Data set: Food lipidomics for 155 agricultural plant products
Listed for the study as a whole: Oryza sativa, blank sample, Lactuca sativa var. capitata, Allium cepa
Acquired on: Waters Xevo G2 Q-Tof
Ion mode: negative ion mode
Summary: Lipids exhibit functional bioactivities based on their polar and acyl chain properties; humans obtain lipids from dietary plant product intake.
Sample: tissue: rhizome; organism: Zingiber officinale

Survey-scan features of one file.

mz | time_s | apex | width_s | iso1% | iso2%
1347.951 | 388 | 3.6e2 | 4 | - | -
1106.694 | 389 | 8.1e2 | 10 | - | -
842.666 | 389 | 2.9e2 | 8 | - | -
1154.816 | 389 | 7.1e2 | 8 | - | -
1171.846 | 389 | 4.7e2 | 5 | - | -
1095.780 | 389 | 3.2e2 | 9 | - | -
1129.747 | 389 | 2.5e2 | 5 | - | -
874.680 | 389 | 2.3e2 | 6 | - | -
1099.761 | 389 | 2.0e2 | 3 | - | -
1167.733 | 389 | 1.6e2 | 9 | - | -
1074.763 | 390 | 4.6e2 | 2 | - | -
324.707 | 390 | 3.4e2 | 3 | - | -
888.662 | 391 | 3.4e2 | 3 | - | -
996.705 | 391 | 3.1e2 | 4 | - | -
146.883 | 391 | 2.1e2 | 6 | - | -
1224.903 | 391 | 2.0e2 | 4 | - | -
1191.741 | 391 | 1.9e2 | 5 | - | -
1139.807 | 391 | 5.1e2 | 4 | 51 | -
1112.821 | 391 | 2.4e2 | 4 | - | -
299.202 | 392 | 4.9e2 | 5 | - | -
1198.863 | 392 | 4.2e2 | 3 | - | -
1131.701 | 392 | 3.7e2 | 5 | - | -
1207.887 | 392 | 2.7e2 | 6 | - | -
888.696 | 392 | 2.6e2 | 2 | - | -
148.048 | 392 | 2.6e2 | 3 | - | -
1094.764 | 392 | 7.5e2 | 5 | - | -
1150.808 | 392 | 4.0e2 | 5 | - | -
1103.775 | 392 | 6.1e2 | 4 | - | -
696.469 | 393 | 4.5e2 | 5 | - | -
1196.845 | 393 | 3.1e2 | 1 | 80 | -
1034.769 | 393 | 2.5e2 | 2 | - | -
1185.835 | 393 | 2.4e2 | 3 | - | -
109.041 | 393 | 6.4e2 | 3 | - | -
1443.949 | 393 | 4.1e2 | 5 | - | -
846.712 | 393 | 3.7e2 | 3 | - | -
101.933 | 393 | 2.6e2 | 5 | - | -
1189.896 | 393 | 1.7e2 | 3 | - | -
1444.928 | 393 | 5.2e2 | 6 | - | -
1104.774 | 393 | 4.0e2 | 3 | - | -
1150.792 | 393 | 3.6e2 | 4 | - | -
1172.822 | 393 | 2.4e2 | 2 | - | -
1139.798 | 393 | 8.2e2 | 3 | - | -
697.472 | 393 | 5.2e2 | 4 | - | -
669.460 | 393 | 4.0e2 | 4 | - | -
130.042 | 393 | 2.5e2 | 3 | - | -
699.501 | 393 | 2.4e2 | 4 | - | -
1171.841 | 394 | 7.6e2 | 2 | - | -
1184.850 | 394 | 5.4e2 | 3 | - | -
176.843 | 394 | 7.3e2 | 13 | - | -
1151.808 | 394 | 3.7e2 | 3 | - | -
195.813 | 394 | 1.8e2 | 3 | - | -
1120.782 | 394 | 1.7e2 | 4 | - | -
485.280 | 394 | 3.6e2 | 4 | - | -
914.690 | 394 | 3.4e2 | 3 | 68 | -
1080.781 | 394 | 2.7e2 | 2 | - | -
1170.825 | 394 | 6.4e2 | 6 | - | -
197.809 | 394 | 4.7e2 | 1 | - | -
324.714 | 394 | 1.8e2 | 2 | - | -
1058.800 | 395 | 5.4e2 | 3 | - | -
1206.887 | 395 | 2.3e2 | 1 | - | -
1057.782 | 395 | 6.9e2 | 3 | - | -
1154.830 | 395 | 4.9e2 | 3 | - | -
1199.850 | 395 | 4.2e2 | 3 | - | -
1200.875 | 395 | 3.6e2 | 3 | - | -
693.456 | 395 | 2.7e2 | 4 | - | -
898.642 | 395 | 2.1e2 | 3 | - | -
698.488 | 395 | 1.9e2 | 3 | - | -
1172.846 | 395 | 3.5e2 | 2 | - | -
1189.876 | 395 | 2.7e2 | 2 | - | -
299.197 | 395 | 7.5e2 | 3 | - | -
733.654 | 395 | 4.1e2 | 4 | - | -
672.479 | 396 | 8.4e2 | 4 | - | -
1138.803 | 396 | 7.8e2 | 9 | - | -
1140.822 | 396 | 4.2e2 | 3 | - | -
299.203 | 396 | 3.6e2 | 2 | - | -
159.977 | 396 | 2.5e2 | 3 | - | -
180.842 | 396 | 6.2e2 | 5 | - | -
674.482 | 396 | 1.7e2 | 2 | - | -
1185.849 | 396 | 4.9e2 | 4 | - | -
320.718 | 396 | 2.7e2 | 1 | - | -
1188.890 | 396 | 2.6e2 | 2 | - | -
990.774 | 396 | 2.2e2 | 4 | - | -
778.704 | 396 | 6.5e2 | 1 | - | -
870.658 | 396 | 4.0e2 | 3 | - | -
1021.793 | 396 | 3.3e2 | 2 | - | -
133.042 | 396 | 1.8e2 | 2 | - | -
929.704 | 397 | 6.1e2 | 3 | - | -
1020.768 | 397 | 5.3e2 | 6 | - | -
694.675 | 397 | 4.7e2 | 1 | - | -
1205.877 | 397 | 1.6e2 | 3 | - | -
1150.790 | 397 | 3.4e2 | 2 | - | -
802.542 | 397 | 3.0e2 | 2 | - | -
142.880 | 397 | 2.3e2 | 2 | - | -
1444.966 | 397 | 2.0e2 | 2 | - | -
187.937 | 397 | 3.0e2 | 2 | - | -
792.641 | 397 | 2.8e2 | 2 | - | -
1178.843 | 397 | 2.5e2 | 4 | 104 | -
176.844 | 397 | 8.6e2 | 12 | - | -
1059.770 | 397 | 7.3e2 | 4 | - | -
732.646 | 397 | 6.2e2 | 5 | - | -
